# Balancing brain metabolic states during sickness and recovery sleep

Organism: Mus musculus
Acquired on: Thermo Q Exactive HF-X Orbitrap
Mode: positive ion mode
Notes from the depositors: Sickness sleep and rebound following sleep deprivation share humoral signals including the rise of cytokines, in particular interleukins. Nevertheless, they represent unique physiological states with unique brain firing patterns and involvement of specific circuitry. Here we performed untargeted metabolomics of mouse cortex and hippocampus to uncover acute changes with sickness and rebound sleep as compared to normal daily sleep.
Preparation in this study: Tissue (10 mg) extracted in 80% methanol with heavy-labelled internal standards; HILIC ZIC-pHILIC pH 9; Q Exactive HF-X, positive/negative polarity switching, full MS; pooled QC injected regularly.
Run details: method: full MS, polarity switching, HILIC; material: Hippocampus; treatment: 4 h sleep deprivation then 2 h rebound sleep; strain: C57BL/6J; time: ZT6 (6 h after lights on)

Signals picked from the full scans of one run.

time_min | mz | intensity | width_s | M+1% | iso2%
19.27 | 132.1018 | 3.0e6 | 77 | - | -
19.27 | 419.3149 | 4.6e5 | 14 | 26 | -
19.27 | 447.3463 | 2.9e5 | 14 | 34 | -
19.29 | 327.2525 | 3.7e6 | 11 | 19 | -
19.29 | 228.1957 | 1.1e6 | 13 | 14 | -
19.29 | 194.1174 | 5.2e5 | 191 | - | -
19.29 | 250.1799 | 4.9e5 | 13 | - | -
19.31 | 544.4566 | 4.3e6 | 13 | 33 | 6
19.31 | 355.2838 | 4.3e6 | 11 | 18 | 2
19.31 | 663.4528 | 1.4e6 | 10 | 39 | 13
19.31 | 383.3150 | 1.1e6 | 14 | 24 | -
19.31 | 247.1802 | 1.1e6 | 11 | 13 | -
19.31 | 233.1898 | 9.4e5 | 13 | 20 | -
19.31 | 224.2007 | 6.2e5 | 13 | - | -
19.31 | 191.0855 | 4.9e5 | 14 | - | -
19.31 | 680.4792 | 4.5e5 | 10 | 50 | -
19.31 | 228.2320 | 3.9e5 | 14 | - | -
19.31 | 275.1750 | 3.7e5 | 11 | - | -
19.31 | 236.0738 | 3.5e5 | 13 | - | -
19.31 | 172.1695 | 3.2e5 | 15 | - | -
19.31 | 310.3099 | 3.0e5 | 13 | - | -
19.31 | 282.2788 | 3.0e5 | 13 | - | -
19.33 | 647.4579 | 1.2e6 | 11 | 43 | 12
19.33 | 276.9302 | 6.1e5 | 24 | - | -
19.35 | 572.4877 | 7.9e5 | 14 | 37 | -
19.35 | 249.1958 | 3.2e5 | 14 | - | -
19.35 | 219.0473 | 3.1e5 | 13 | - | -
19.35 | 200.2007 | 2.9e5 | 13 | - | -
19.38 | 250.9875 | 7.1e5 | 14 | - | -
19.40 | 144.9821 | 1.9e6 | 28 | 3 | 42
19.40 | 122.0964 | 4.4e5 | 16 | - | -
19.50 | 128.1069 | 4.9e6 | 15 | - | -
19.52 | 195.1127 | 4.2e5 | 13 | - | -
19.69 | 124.0869 | 2.7e6 | 29 | - | -
19.79 | 202.1800 | 5.0e5 | 49 | - | -
19.86 | 194.0845 | 2.0e6 | 6 | - | -
19.92 | 902.8160 | 1.1e6 | 44 | 60 | -
20.00 | 876.8004 | 3.0e5 | 46 | 66 | 27
20.02 | 124.0869 | 4.1e6 | 20 | - | -
20.13 | 128.1070 | 4.3e6 | 5 | - | -
20.19 | 124.0869 | 4.5e6 | 10 | - | -
20.23 | 128.1070 | 4.9e6 | 9 | - | -
20.26 | 124.0869 | 4.7e6 | 6 | - | -
20.40 | 217.1069 | 2.4e6 | 271 | - | -
20.51 | 135.1015 | 3.5e6 | 450 | - | -
20.51 | 239.1387 | 3.1e6 | 20 | - | -
20.53 | 98.0712 | 3.1e6 | 5 | - | -
20.53 | 140.0817 | 2.0e6 | 5 | - | -
20.53 | 101.0708 | 1.7e6 | 5 | - | -
20.53 | 113.0708 | 1.5e6 | 5 | - | -
20.53 | 85.0759 | 1.3e6 | 6 | - | -
20.53 | 112.0868 | 1.2e6 | 5 | - | -
20.53 | 73.0759 | 1.1e6 | 5 | - | -
20.53 | 137.0821 | 1.0e6 | 5 | - | -
20.53 | 84.0555 | 1.0e6 | 5 | - | -
20.53 | 110.0712 | 9.9e5 | 5 | - | -
20.53 | 97.0759 | 9.3e5 | 5 | - | -
20.53 | 122.0711 | 8.2e5 | 5 | - | -
20.53 | 87.0552 | 8.1e5 | 5 | - | -
20.53 | 99.0552 | 8.0e5 | 5 | - | -
20.53 | 152.0817 | 6.6e5 | 5 | - | -
20.53 | 136.0868 | 6.2e5 | 6 | - | -
20.53 | 126.0661 | 5.2e5 | 5 | - | -
20.53 | 154.0973 | 5.0e5 | 7 | - | -
20.53 | 138.0661 | 5.0e5 | 5 | - | -
20.53 | 127.0864 | 4.5e5 | 5 | - | -
20.53 | 167.0926 | 4.3e5 | 8 | - | -
20.53 | 125.0820 | 4.1e5 | 5 | - | -
20.53 | 95.0603 | 4.1e5 | 5 | - | -
20.53 | 102.0661 | 3.2e5 | 5 | - | -
20.74 | 85.0759 | 1.1e6 | 5 | - | -
20.74 | 110.0711 | 6.9e5 | 5 | - | -
20.76 | 239.1386 | 3.7e6 | 17 | - | -
20.88 | 140.0819 | 5.9e6 | 3 | - | -
20.88 | 137.0822 | 5.2e6 | 3 | - | -
20.88 | 110.0713 | 5.1e6 | 3 | - | -
20.88 | 122.0713 | 4.6e6 | 3 | - | -
20.88 | 114.0662 | 4.4e6 | 37 | - | -
20.88 | 97.0761 | 4.0e6 | 3 | - | -
20.88 | 101.0710 | 3.6e6 | 3 | - | -
20.88 | 179.0927 | 3.2e6 | 5 | - | -
20.88 | 136.0870 | 3.2e6 | 3 | - | -
20.88 | 151.0975 | 3.1e6 | 5 | - | -
20.88 | 113.0709 | 2.7e6 | 5 | - | -
20.88 | 152.0819 | 2.3e6 | 3 | - | -
20.88 | 154.0975 | 2.3e6 | 3 | - | -
20.88 | 123.0665 | 2.1e6 | 5 | - | -
20.88 | 165.0772 | 2.1e6 | 6 | - | -
20.88 | 126.0662 | 1.9e6 | 3 | - | -
20.88 | 95.0604 | 1.8e6 | 5 | - | -
20.88 | 138.0662 | 1.8e6 | 3 | - | -
20.88 | 84.0556 | 1.8e6 | 3 | - | -
20.88 | 167.0928 | 1.7e6 | 6 | - | -
20.88 | 125.0822 | 1.7e6 | 6 | - | -
20.88 | 155.0927 | 1.7e6 | 5 | - | -
20.88 | 156.0768 | 1.6e6 | 3 | - | -
20.88 | 99.0553 | 1.5e6 | 5 | - | -
20.88 | 127.0866 | 1.3e6 | 3 | - | -
20.88 | 117.0658 | 1.2e6 | 3 | - | -
20.88 | 109.0761 | 1.2e6 | 5 | - | -
20.88 | 111.0553 | 1.1e6 | 5 | - | -
20.88 | 148.0870 | 1.0e6 | 6 | - | -
20.88 | 115.0866 | 9.8e5 | 6 | - | -
20.88 | 164.0819 | 9.6e5 | 9 | - | -
20.88 | 195.0877 | 9.4e5 | 5 | - | -
20.88 | 150.0662 | 9.3e5 | 5 | - | -
20.88 | 85.0760 | 9.0e5 | 5 | - | -
20.88 | 209.1033 | 8.4e5 | 5 | - | -
20.88 | 142.0611 | 7.8e5 | 5 | - | -
20.88 | 103.0866 | 7.4e5 | 6 | - | -
20.88 | 100.0505 | 7.4e5 | 3 | - | -
20.88 | 123.0553 | 7.3e5 | 5 | - | -
20.88 | 102.0662 | 7.3e5 | 5 | - | -
20.88 | 184.1081 | 6.1e5 | 7 | - | -
20.88 | 141.0659 | 6.0e5 | 9 | - | -
20.88 | 87.0553 | 5.9e5 | 3 | - | -
20.88 | 131.0815 | 5.8e5 | 9 | - | -
20.88 | 130.0975 | 5.6e5 | 5 | - | -
20.88 | 129.0658 | 5.6e5 | 5 | - | -
20.88 | 143.0816 | 5.0e5 | 7 | - | -
20.88 | 192.0881 | 4.8e5 | 6 | - | -
20.88 | 204.1239 | 4.6e5 | 5 | - | -
20.88 | 216.1241 | 4.3e5 | 6 | - | -
20.88 | 120.0556 | 3.7e5 | 7 | - | -
20.88 | 187.0975 | 3.7e5 | 5 | - | -
20.88 | 130.0611 | 3.5e5 | 8 | - | -
20.88 | 98.0601 | 3.5e5 | 6 | - | -
20.88 | 100.0393 | 3.4e5 | 6 | - | -
20.88 | 246.1340 | 3.4e5 | 10 | - | -
20.88 | 127.0502 | 3.3e5 | 6 | - | -
20.90 | 73.0760 | 1.4e6 | 5 | - | -
20.97 | 85.0760 | 1.0e6 | 5 | - | -
21.01 | 217.1069 | 2.5e6 | 53 | - | -
21.11 | 85.0760 | 1.3e6 | 5 | - | -
21.24 | 85.0760 | 7.3e5 | 7 | - | -
21.28 | 239.1388 | 4.5e6 | 36 | - | -
21.28 | 112.0869 | 7.7e5 | 6 | - | -
21.28 | 110.0712 | 7.1e5 | 5 | - | -
21.28 | 122.0712 | 4.4e5 | 6 | - | -
21.28 | 97.0760 | 4.1e5 | 6 | - | -
21.28 | 136.0869 | 3.2e5 | 6 | - | -
21.28 | 137.0821 | 3.2e5 | 8 | - | -
21.30 | 114.0662 | 3.2e6 | 13 | - | -
21.45 | 85.0760 | 1.0e6 | 5 | - | -
21.45 | 110.0712 | 5.9e5 | 5 | - | -
21.45 | 112.0869 | 5.8e5 | 5 | - | -
21.45 | 97.0760 | 4.7e5 | 5 | - | -
21.55 | 98.0712 | 1.8e6 | 8 | - | -
21.55 | 110.0712 | 1.2e6 | 8 | - | -
21.55 | 112.0869 | 1.0e6 | 8 | - | -
21.55 | 122.0712 | 8.3e5 | 8 | - | -
21.55 | 97.0760 | 6.6e5 | 8 | - | -
21.55 | 137.0821 | 3.7e5 | 8 | - | -
21.55 | 136.0869 | 3.6e5 | 8 | - | -
21.58 | 85.0760 | 2.3e6 | 6 | - | -
21.58 | 103.0865 | 7.6e5 | 7 | - | -
21.60 | 104.1069 | 5.7e5 | 15 | - | -
21.68 | 239.1387 | 5.3e6 | 33 | - | -
21.68 | 194.0844 | 1.6e6 | 93 | - | -
21.81 | 140.0818 | 5.5e6 | 5 | - | -
21.81 | 112.0869 | 4.7e6 | 5 | - | -
21.81 | 114.0662 | 4.0e6 | 37 | - | -
21.81 | 113.0709 | 3.4e6 | 5 | - | -
21.81 | 137.0822 | 3.2e6 | 5 | - | -
21.81 | 84.0556 | 3.1e6 | 5 | - | -
21.81 | 97.0760 | 3.0e6 | 3 | - | -
21.81 | 110.0712 | 2.5e6 | 5 | - | -
21.81 | 122.0712 | 2.4e6 | 5 | - | -
21.81 | 179.0927 | 2.1e6 | 7 | - | -
21.81 | 83.0603 | 1.9e6 | 10 | - | -
21.81 | 136.0869 | 1.8e6 | 5 | - | -
21.81 | 103.0865 | 1.8e6 | 7 | - | -
21.81 | 154.0974 | 1.8e6 | 5 | - | -
21.81 | 87.0553 | 1.7e6 | 5 | - | -
21.81 | 128.0818 | 1.7e6 | 7 | - | -
21.81 | 152.0818 | 1.6e6 | 5 | - | -
21.81 | 117.0658 | 1.5e6 | 5 | - | -
21.81 | 165.0770 | 1.4e6 | 8 | - | -
21.81 | 126.0661 | 1.4e6 | 5 | - | -
21.81 | 127.0866 | 1.3e6 | 5 | - | -
21.81 | 155.0926 | 1.3e6 | 9 | - | -
21.81 | 167.0927 | 1.3e6 | 8 | - | -
21.81 | 156.0768 | 1.2e6 | 7 | - | -
21.81 | 89.0709 | 1.2e6 | 5 | - | -
21.81 | 125.0821 | 1.1e6 | 5 | - | -
21.81 | 123.0665 | 1.1e6 | 7 | - | -
21.81 | 99.0552 | 1.1e6 | 6 | - | -
21.81 | 138.0662 | 1.1e6 | 5 | - | -
21.81 | 163.0978 | 1.1e6 | 6 | - | -
21.81 | 149.0822 | 1.1e6 | 6 | - | -
21.81 | 102.0662 | 1.0e6 | 5 | - | -
21.81 | 95.0603 | 9.7e5 | 5 | - | -
21.81 | 130.0974 | 9.5e5 | 5 | - | -
21.81 | 115.0865 | 9.0e5 | 6 | - | -
21.81 | 131.0815 | 7.9e5 | 6 | - | -
21.81 | 153.0770 | 7.4e5 | 9 | - | -
21.81 | 195.0876 | 6.3e5 | 5 | - | -
21.81 | 143.0815 | 6.1e5 | 5 | - | -
21.81 | 142.0611 | 5.8e5 | 7 | - | -
21.81 | 111.0552 | 5.8e5 | 5 | - | -
